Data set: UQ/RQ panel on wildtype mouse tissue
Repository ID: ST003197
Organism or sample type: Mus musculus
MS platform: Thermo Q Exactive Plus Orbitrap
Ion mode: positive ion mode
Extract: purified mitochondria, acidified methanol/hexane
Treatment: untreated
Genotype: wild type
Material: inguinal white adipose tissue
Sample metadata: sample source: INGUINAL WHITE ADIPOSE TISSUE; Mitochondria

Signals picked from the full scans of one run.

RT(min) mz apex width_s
5.51 806.7 1.7e4 6
5.51 611.6 1.7e4 11
5.52 991.7 2.6e4 10
5.52 794.7 1.6e4 6
5.53 702.4 1.0e5 17
5.53 852.8 1.0e5 10
5.53 933.7 4.9e4 9
5.53 790.7 3.8e4 4
5.53 818.7 3.5e4 4
5.53 679.7 2.0e4 4
5.54 908.7 9.5e4 7
5.54 788.8 2.8e4 7
5.54 826.7 1.9e4 8
5.54 668.6 1.9e4 9
5.55 651.7 8.3e4 3
5.55 929.8 2.5e4 3
5.55 683.6 2.3e4 4
5.56 837.6 1.1e5 5
5.56 811.6 6.0e4 5
5.56 762.7 3.5e4 9
5.56 630.6 3.4e4 6
5.56 744.6 1.7e4 4
5.56 696.7 1.6e4 3
5.57 821.7 8.3e4 5
5.57 790.7 8.1e4 4
5.57 795.6 6.2e4 5
5.57 789.7 1.7e4 10
5.58 769.6 2.6e4 7
5.58 964.8 2.0e4 20
5.58 969.8 1.9e4 10
5.58 618.6 1.8e4 5
5.58 720.7 1.7e4 4
5.59 862.8 9.4e4 11
5.59 957.7 5.8e4 8
5.60 851.8 5.1e4 11
5.60 764.7 4.8e4 7
5.60 785.6 3.9e4 6
5.60 613.6 3.2e4 5
5.60 690.7 2.1e4 6
5.60 787.6 2.0e4 12
5.60 648.6 1.9e4 18
5.60 696.6 1.7e4 13
5.60 992.7 1.6e4 3
5.61 849.8 7.8e4 10
5.61 681.5 7.8e4 3
5.61 622.6 7.2e4 4
5.62 861.7 4.2e4 8
5.62 905.8 3.4e4 3
5.62 808.7 2.9e4 4
5.63 850.8 8.6e4 13
5.63 703.5 2.7e4 2
5.63 656.5 1.7e4 6
5.64 845.7 1.1e5 6
5.64 834.7 8.2e4 7
5.64 644.5 5.1e4 52
5.64 631.5 2.3e4 5
5.65 840.8 8.1e4 8
5.65 974.8 3.9e4 15
5.65 802.7 1.6e4 5
5.66 619.5 4.0e4 14
5.66 646.7 3.4e4 10
5.66 688.5 3.3e4 2
5.66 697.6 1.7e4 9
5.67 652.7 2.3e4 9
5.67 832.8 2.2e4 8
5.67 806.7 1.7e4 9
5.68 942.8 7.1e4 6
5.68 808.7 4.1e4 5
5.68 692.7 3.8e4 3
5.68 615.5 3.4e4 10
5.69 628.5 4.9e4 17
5.69 668.6 2.0e4 2
5.70 972.8 5.4e4 9
5.70 632.6 3.5e4 6
5.70 977.7 2.7e4 6
5.70 631.5 2.2e4 3
5.70 618.5 2.0e4 7
5.70 665.7 1.9e4 9
5.70 750.7 1.7e4 7
5.72 613.6 3.5e4 6
5.72 993.7 2.3e4 6
5.72 638.6 1.9e4 3
5.73 863.8 3.3e4 9
5.73 675.7 2.9e4 4
5.73 804.7 1.8e4 9
5.74 692.7 6.7e4 6
5.74 617.5 4.3e4 10
5.74 697.7 3.2e4 7
5.74 720.7 3.2e4 8
5.74 668.6 2.1e4 6
5.74 834.7 1.9e4 3
5.74 805.7 1.5e4 12
5.75 885.7 1.0e5 11
5.75 880.8 4.9e4 4
5.75 861.7 4.2e4 4
5.75 703.4 3.1e4 7
5.75 958.8 2.6e4 12
5.75 611.6 1.6e4 13
5.75 775.6 1.6e4 6
5.76 882.8 7.4e4 7
5.76 776.6 1.8e4 89
5.77 856.7 9.2e4 6
5.77 830.7 4.1e4 8
5.77 838.8 2.4e4 11
5.77 790.8 1.7e4 31
5.77 957.8 1.5e4 3
5.78 792.6 3.5e4 30
5.79 932.8 8.4e4 7
5.79 907.8 3.9e4 12
5.79 983.7 3.9e4 10
5.80 672.5 4.1e4 27
5.80 716.5 3.0e4 6
5.80 646.7 1.5e4 10
5.81 621.5 2.8e4 3
5.81 620.5 1.6e4 14
5.81 855.7 1.6e4 5
5.81 687.5 1.6e4 37
5.82 906.8 9.5e4 10
5.82 737.5 5.9e4 30
5.82 930.8 5.0e4 7
5.82 613.6 3.3e4 6
5.82 802.8 2.8e4 3
5.82 784.7 2.4e4 3
5.82 976.8 2.2e4 12
5.82 623.5 1.5e4 4
5.83 636.7 7.2e4 4
5.83 818.7 2.6e4 4
5.84 916.7 1.1e5 6
5.84 702.4 8.0e4 5
5.84 905.8 3.4e4 10
5.84 716.6 2.7e4 9
5.84 784.8 2.1e4 3
5.84 956.8 2.1e4 12
5.85 610.4 2.7e4 5
5.85 738.5 1.8e4 8
5.86 776.7 2.3e4 6
5.87 908.8 3.9e4 13
5.87 621.6 2.7e4 10
5.87 758.7 2.2e4 4
5.87 797.6 1.7e4 33
5.88 648.4 2.2e4 4
5.88 700.6 1.9e4 14
5.88 771.6 1.6e4 6
5.89 824.7 7.4e4 3
5.89 628.5 4.7e4 9
5.89 847.8 3.8e4 4
5.90 879.8 6.2e4 10
5.90 600.5 5.4e4 6
5.90 854.7 3.4e4 14
5.90 622.6 1.7e4 8
5.91 878.7 5.5e4 12
5.91 766.5 3.9e4 14
5.91 852.7 2.4e4 5
5.91 645.5 2.1e4 109
5.91 828.7 1.6e4 5
5.92 632.6 4.2e4 12
5.92 688.5 3.7e4 22
5.92 669.4 3.6e4 70
5.92 660.7 3.1e4 8
5.92 673.6 1.6e4 10
5.93 601.5 4.5e4 6
5.93 661.7 2.4e4 6
5.93 629.5 2.3e4 7
5.93 666.7 1.9e4 9
5.94 792.7 7.8e4 6
5.95 959.7 7.8e4 10
5.95 678.7 2.2e4 5
5.95 787.6 2.0e4 4
5.96 702.4 9.4e4 8
5.96 813.6 7.1e4 7
5.96 797.7 5.5e4 6
5.96 628.5 4.8e4 6
5.96 601.5 4.7e4 10
5.96 700.6 1.8e4 4
5.97 612.6 8.2e4 12
5.97 933.7 7.6e4 12
5.97 614.6 6.6e4 73
5.97 781.2 4.2e4 5
5.97 672.5 3.6e4 10
5.97 630.6 3.5e4 20
5.97 848.8 1.6e4 4
5.98 779.2 5.0e4 6
5.98 604.6 3.4e4 2
5.98 610.2 2.8e4 4
5.98 777.6 1.8e4 59
5.98 656.5 1.6e4 23
5.98 696.6 1.5e4 10
5.99 632.6 3.5e4 7
5.99 864.8 3.3e4 4
5.99 631.5 2.9e4 11
6.00 702.4 6.6e4 6
6.00 731.5 1.6e4 2
6.01 771.6 2.4e4 6
6.02 862.7 3.0e4 5
6.03 836.7 2.5e4 9
6.03 638.6 1.6e4 9
6.04 603.5 1.1e5 6
6.04 908.8 2.5e4 7
6.04 882.7 2.4e4 12
6.04 787.6 2.4e4 6
6.04 934.9 2.1e4 15
6.04 673.5 1.7e4 28
6.04 744.6 1.7e4 19
6.05 946.9 5.2e4 6
6.05 668.6 2.5e4 4
6.05 977.8 1.5e4 15
6.06 918.8 1.1e5 6
6.06 950.8 7.6e4 10
6.06 894.8 5.2e4 17
6.06 628.5 4.6e4 14
6.06 771.6 3.7e4 3
6.06 658.5 2.7e4 5
6.06 700.6 1.6e4 9
6.07 920.8 1.0e5 8
6.07 985.7 4.0e4 14
6.07 610.2 3.2e4 6
6.07 602.5 1.7e4 4
6.07 619.5 1.6e4 9
6.08 833.7 1.9e4 4
6.08 667.6 1.8e4 3
6.08 694.6 1.5e4 7
6.09 859.8 7.3e4 4
6.09 979.8 4.2e4 6
6.09 688.5 3.5e4 4
6.09 738.5 1.7e4 18
6.11 892.8 1.0e5 8
6.11 620.5 9.8e4 2
6.11 974.8 4.3e4 7
6.11 766.5 3.9e4 10
6.11 793.6 3.0e4 41
6.11 772.6 2.9e4 10
6.11 744.6 1.8e4 6
6.12 995.7 3.1e4 7
6.12 693.6 2.1e4 4
6.12 629.5 2.0e4 9
6.12 704.5 1.9e4 38
6.13 906.7 9.3e4 6
6.13 832.7 8.5e4 3
6.13 837.7 6.3e4 3
6.13 615.6 4.8e4 12
6.13 714.6 3.9e4 8
6.13 688.5 3.2e4 2
6.13 631.5 2.2e4 9
6.13 639.6 2.1e4 4
6.14 610.6 8.2e4 4
6.14 766.5 3.8e4 12
6.14 716.6 2.9e4 22
6.14 731.5 2.2e4 12
6.14 626.6 2.2e4 7
6.15 880.7 9.5e4 7
6.15 853.7 9.0e4 5
6.15 696.6 3.5e4 5
6.15 827.7 2.3e4 6
6.15 818.7 1.6e4 2
6.16 694.6 6.6e4 4
6.16 931.7 3.5e4 16
6.16 806.7 3.2e4 6
6.16 665.6 2.5e4 13
6.16 652.6 2.1e4 6
6.16 624.6 1.7e4 6
6.16 760.7 1.5e4 4
6.17 641.6 9.5e4 6
6.17 620.5 8.6e4 4
6.17 654.6 4.0e4 6
6.17 616.6 2.6e4 6
6.18 692.6 7.3e4 6
6.18 811.7 2.3e4 7
6.19 680.5 1.2e5 2
6.19 600.5 2.5e4 3
6.19 742.6 2.1e4 12
6.20 612.6 7.2e4 9
6.20 846.8 4.7e4 3
6.20 626.6 3.9e4 5
6.20 662.6 2.5e4 9
6.21 702.4 7.3e4 15
6.21 636.6 7.1e4 11
6.21 681.5 5.4e4 10
6.21 654.6 4.7e4 3
6.21 851.7 4.5e4 3
6.21 854.7 2.3e4 4
6.21 697.6 2.1e4 4
6.21 608.6 2.0e4 6
6.22 694.6 7.5e4 6
6.22 932.9 2.5e4 7
6.22 703.4 2.5e4 12
6.23 852.7 6.2e4 2
6.23 601.5 3.9e4 6
6.23 604.5 3.5e4 15
6.23 624.6 2.5e4 7
6.24 638.6 1.2e5 7
6.24 680.5 1.1e5 6
6.24 688.5 2.9e4 2
6.24 609.6 1.6e4 6
6.25 848.8 4.4e4 6
6.25 637.6 2.9e4 6
6.25 610.2 2.7e4 3
6.25 652.6 2.3e4 3
6.25 656.5 1.6e4 20
6.25 608.6 1.6e4 9
6.26 961.7 5.2e4 18
6.26 602.5 3.2e4 4
6.26 697.7 2.8e4 3
6.26 608.6 1.7e4 9
6.27 672.5 3.6e4 9
6.27 688.5 3.0e4 5
6.27 682.6 2.3e4 15
6.27 655.6 2.1e4 6
6.27 650.4 1.6e4 17
6.28 855.7 3.3e4 5
6.28 632.6 2.7e4 23
6.28 695.6 2.6e4 9
6.28 849.8 2.1e4 4
6.29 821.7 4.0e4 4
6.29 629.6 1.8e4 3
6.30 602.5 8.2e4 4
6.30 620.5 6.3e4 3
6.31 881.8 5.2e4 8
6.31 700.6 1.9e4 6
6.31 734.7 1.5e4 4
6.32 825.7 5.5e4 4
6.32 855.7 4.8e4 2
6.32 611.6 3.6e4 4
6.32 704.5 2.1e4 15
6.33 612.6 4.4e4 6
6.33 600.5 3.8e4 10
6.34 669.6 7.2e4 2
6.34 826.7 5.3e4 4
6.34 928.8 2.7e4 12
6.34 629.5 1.6e4 16
6.36 612.5 2.5e4 3
6.36 760.6 1.9e4 28
6.36 693.6 1.8e4 2
6.37 694.6 5.7e4 7
6.37 628.5 4.5e4 13
6.37 644.5 4.5e4 8
6.37 766.5 3.8e4 7
6.37 602.5 2.9e4 6
6.37 876.8 2.6e4 13
6.38 841.7 1.1e5 5
6.38 794.7 3.0e4 3
6.38 716.6 2.1e4 6
6.39 672.5 3.4e4 4
6.40 654.6 4.1e4 11
6.41 680.5 1.1e5 2
6.41 766.5 3.7e4 10
6.41 963.7 2.8e4 21
6.41 816.7 2.2e4 6
6.41 683.6 1.7e4 6
6.41 823.8 1.6e4 7
6.42 612.6 6.2e4 6
6.42 667.6 5.9e4 4
6.42 799.7 3.1e4 7
6.42 624.6 2.8e4 7
6.42 938.7 2.4e4 5
6.42 652.6 2.3e4 4
6.42 608.6 2.3e4 4
6.42 704.5 1.8e4 4
6.42 886.7 1.6e4 7
6.42 744.6 1.6e4 7
6.42 615.5 1.6e4 63
6.43 611.6 6.0e4 7
6.43 626.6 2.1e4 7
6.44 694.6 9.0e4 6
6.44 935.7 7.4e4 14
6.44 654.6 4.7e4 9
6.44 815.7 3.2e4 7
6.44 609.6 1.8e4 11
6.45 624.6 3.6e4 14
6.45 943.7 3.5e4 12
6.46 636.6 7.0e4 12
6.46 628.5 4.8e4 6
6.46 688.5 3.3e4 15
6.46 613.6 3.1e4 8
6.46 938.7 1.8e4 3
6.47 641.6 9.0e4 7
6.47 955.8 8.4e4 19
6.47 682.6 4.5e4 14
6.47 695.6 4.4e4 6
6.47 644.5 4.3e4 9
6.47 915.7 3.0e4 9
6.47 988.7 1.8e4 28
6.48 686.4 3.8e4 36
6.48 618.6 2.3e4 13
6.48 703.4 2.1e4 11
6.48 738.5 1.7e4 10
6.49 697.7 9.6e4 10
6.49 950.8 7.9e4 8
6.49 667.6 7.3e4 4
6.49 634.5 5.3e4 5
6.50 695.6 4.4e4 5
6.50 611.2 2.0e4 13
6.50 626.6 1.7e4 11
6.52 773.5 2.3e4 2
6.52 987.7 2.1e4 11
6.52 631.6 1.9e4 9
6.53 603.5 8.9e4 5
6.53 860.8 8.0e4 3
6.53 612.6 6.8e4 11
6.53 971.7 6.3e4 12
6.53 702.4 4.8e4 12
